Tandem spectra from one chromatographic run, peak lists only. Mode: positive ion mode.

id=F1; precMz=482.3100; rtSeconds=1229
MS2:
283.1947:55,339.3285:51,
340.3301:62,341.3331:182,
421.3458:30,462.3958:52,
463.4451:104,464.3907:1000,
465.4359:952
END

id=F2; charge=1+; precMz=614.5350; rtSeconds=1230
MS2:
133.0861:18,140.1435:110,
184.0734:290,460.4125:30,
475.3996:34,501.4148:16,
502.4102:76,614.5355:1000
END

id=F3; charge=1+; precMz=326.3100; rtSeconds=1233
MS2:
298.3104:1000,326.3057:777
END

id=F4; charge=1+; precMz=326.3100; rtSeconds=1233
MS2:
268.3232:57,291.3350:31,
298.3570:1000,308.3182:138,
309.3327:82
END

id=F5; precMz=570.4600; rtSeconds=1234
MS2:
104.1072:390,117.0911:57,
122.0602:58,133.0860:1000,
146.9818:136,177.1120:305,
184.0733:916,221.1384:51,
276.0631:51,365.3056:55,
371.2280:131,511.2788:166,
516.3080:177,552.3436:68
END

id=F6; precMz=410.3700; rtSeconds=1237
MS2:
165.1136:60,252.2741:67,
266.3226:66,280.3092:108,
289.3173:50,294.3674:97,
307.2829:45,308.3292:113,
350.4055:69,352.4218:1000,
365.4445:70,374.3604:74,
392.3994:688,393.4056:275
END

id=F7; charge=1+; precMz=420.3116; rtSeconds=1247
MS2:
267.2318:102,293.3588:60,
308.2916:70,311.3115:95,
346.3445:71,357.3466:59,
360.3652:85,362.3955:75,
363.2447:59,364.3057:180,
384.4342:75,385.3577:151,
402.3657:1000,403.3985:664
END

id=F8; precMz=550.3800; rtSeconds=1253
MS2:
104.1071:518,105.1103:157,
184.0732:1000,185.0768:353,
186.0776:224,507.2472:44,
532.3660:131,550.3785:450
END

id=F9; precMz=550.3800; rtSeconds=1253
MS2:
184.1126:187,185.0970:71,
186.0918:36,530.4409:32,
531.5059:224,532.4783:1000
END

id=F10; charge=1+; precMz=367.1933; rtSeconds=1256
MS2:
123.0990:37,149.1791:45,
169.2153:66,245.2079:65,
293.3355:37,307.3254:221,
309.3309:58,311.3096:91,
321.3373:60,325.3961:38,
349.3905:1000,350.3869:81
END

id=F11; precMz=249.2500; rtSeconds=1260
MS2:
118.1212:235,132.1288:1000,
135.0606:39,175.1427:44,
231.2048:101
END

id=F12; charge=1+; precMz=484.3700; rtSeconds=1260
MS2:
104.1072:1000,105.1104:345,
106.1106:43,124.9999:83,
184.0733:264,185.0770:122,
186.0777:104,484.3650:159
END

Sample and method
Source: Mus musculus; MERS coronavirus
Acquired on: LTQ Orbitrap Velos
Treatment: icMERS-CoV MA1 infection, 5x10^6 pfu
Material: lung
Dose: 5x10^6 pfu
Method: lipidomics LC-MS/MS positive mode, LTQ Orbitrap Velos, HSS T3
Strain: C57BL/6J-hDPP4
Time: day 7
Title: Mouse lung lipidome response to an icMERS coronavirus MM001
Accession: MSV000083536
